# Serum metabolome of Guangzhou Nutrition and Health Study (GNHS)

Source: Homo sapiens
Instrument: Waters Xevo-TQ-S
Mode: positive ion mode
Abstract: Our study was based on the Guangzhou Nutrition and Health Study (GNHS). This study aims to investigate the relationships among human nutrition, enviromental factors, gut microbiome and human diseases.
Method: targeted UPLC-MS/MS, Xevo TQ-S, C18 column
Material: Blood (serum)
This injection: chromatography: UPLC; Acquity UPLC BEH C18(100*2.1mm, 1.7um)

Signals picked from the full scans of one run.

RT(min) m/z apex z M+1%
5.09 384.200 2.4e4 - -
5.11 546.200 2.8e5 - -
5.12 131.900 1.4e4 - -
5.18 381.200 1.2e6 - -
5.19 343.100 3.8e3 - -
5.25 131.900 1.7e4 - -
5.26 343.100 4.7e3 - -
5.27 560.200 3.7e4 - -
5.27 384.200 1.2e7 - -
5.30 381.200 5.2e4 - -
5.30 417.100 6.1e3 - -
5.33 287.800 3.8e3 - -
5.35 446.200 5.7e3 - -
5.35 343.100 2.5e4 - -
5.38 131.900 1.6e4 - -
5.41 343.100 1.7e4 - -
5.44 131.900 1.2e4 - -
5.49 287.800 1.1e4 - -
5.50 560.200 2.4e4 - -
5.52 343.100 4.0e3 - -
5.54 131.900 8.8e3 - -
5.55 384.200 4.1e5 - -
5.61 131.900 8.5e3 - -
5.62 446.200 5.0e4 - -
5.64 315.100 2.5e6 - -
5.64 287.800 7.4e3 - -
5.68 405.100 7.3e5 - -
5.71 384.200 8.8e4 - -
5.71 131.900 1.2e4 - -
5.78 287.800 5.4e4 - -
5.82 315.100 1.2e4 - -
5.85 131.900 2.4e3 - -
5.88 384.200 1.2e4 - -
5.90 287.800 7.8e3 - -
5.94 384.200 2.7e4 - -
